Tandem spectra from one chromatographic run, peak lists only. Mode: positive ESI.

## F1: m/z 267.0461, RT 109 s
      mass height (%)
---------------------
  265.1505         14
  265.0947         18
  262.0487         22
  244.0271        100
  243.0208         21
  239.0961         25
  232.1377         14
  231.1420         23
  209.1613         33
  193.0091         28
  184.0114         17
  171.9788         30
  169.0072         22
  118.9456         16
  117.9571         15
  113.9616         70
   86.0720          5

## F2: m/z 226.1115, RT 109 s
      mass height (%)
---------------------
  226.1078        100
  201.9749         10
  180.1022         36
  141.0235         20

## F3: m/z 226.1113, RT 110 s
      mass height (%)
---------------------
  226.1083        100
  210.1577         14
  209.1419         26
  184.9230          9
  183.1336         10
  182.1052         22
  180.1046         40
  175.1676          3
  163.9397         18
  161.9698          9
  148.9764          6
  107.0888          5

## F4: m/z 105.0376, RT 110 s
      mass height (%)
---------------------
  105.0351         81
   97.9722        100

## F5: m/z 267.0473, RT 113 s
      mass height (%)
---------------------
  265.1068         47
  249.1424         20
  244.0261         32
  226.0179         19
  216.0308         18
  211.0538         25
  194.0633         20
  189.9834         22
  180.0052          5
  171.9992         25
  166.0387         29
  165.9922         22
  147.9823         18
  131.9743         16
  129.9955         40
  122.0718         25
  114.9686         31
  113.9653        100
  112.9599         25
   90.9478         20

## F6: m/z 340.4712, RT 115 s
      mass height (%)
---------------------
  335.1039         12
  302.1207         11
  287.7914          8
  264.1513         10
  263.1470         25
  246.1241         15
  245.1302         11
  233.0421         11
  221.1267         10
  218.0956          8
  212.0423          8
  185.1500         10
  177.0921         15
  176.0911         49
  162.0385         18
  161.0460         25
  160.0416        100
  146.0684          9
  140.0760          9
  132.0148          8
  116.0682          8
  100.0725         10

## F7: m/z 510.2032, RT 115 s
      mass height (%)
---------------------
  510.1993        100
  508.1890         22
  488.1873         24
  454.1773         18
  446.1859         23
  438.2180         19
  431.6886         23
  416.9202         22
  363.9052         21
  339.1946         39
  289.1682         23
  270.9139         27
  263.1457         47
  257.0377         26
  246.1202         25
  241.0721         25
  228.1009         28
  227.8346         23
  212.0328         23
  208.9912         30
  176.0936         35
   98.0585         18

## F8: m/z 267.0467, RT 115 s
      mass height (%)
---------------------
  248.0699         18
  245.0335         25
  244.0258        100
  233.1875         17
  221.0848         22
  209.1140         20
  203.1458         24
  181.0862         20
  161.9905          5
  147.9648         13
  139.9997         33
  131.9717         47
  122.0738         18

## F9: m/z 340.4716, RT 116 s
      mass height (%)
---------------------
  302.1220          8
  274.0963          7
  263.1500         56
  246.1195         16
  245.1366         10
  232.0408          8
  231.0542          9
  230.0508         30
  229.0910         13
  221.1268         18
  206.9940          7
  190.0531          9
  186.0863         10
  176.0929         67
  162.0407         11
  160.0435        100
  158.0802         14
  153.1322          7
  132.0105         10
  125.0391          7
  114.0393         36
   98.0646          8

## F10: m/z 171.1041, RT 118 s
      mass height (%)
---------------------
  155.8931         15
  130.9703         29
  112.9558        100
   83.0854         60

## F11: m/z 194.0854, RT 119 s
      mass height (%)
---------------------
  187.0704         17
  176.0645          5
  149.0758          7
   92.0606         19
   91.0560         44
   76.0419        100

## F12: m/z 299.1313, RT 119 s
      mass height (%)
---------------------
  297.1603         14
  297.0354         18
  286.1170         13
  284.1709         21
  283.1829         30
  282.1465         17
  279.1602         11
  263.9096         12
  263.1432         48
  257.2367         16
  246.1222         86
  245.1395         15
  244.1030         12
  234.0598         12
  221.1347         18
  209.9485         18
  186.0866         21
  161.0414         21
  160.0456        100
  158.0805         11
  133.0886         19
   99.0710         29

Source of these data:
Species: Homo sapiens
Instrument: maXis
Preparation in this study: Extraction followed a lab SOP for saliva extraction; LC-MS/MS on a maXis instrument.
Study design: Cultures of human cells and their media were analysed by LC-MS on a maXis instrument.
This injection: material: cell culture; method: maXis
Project: Human cell cultures
Keywords: cell cultures, media
MassIVE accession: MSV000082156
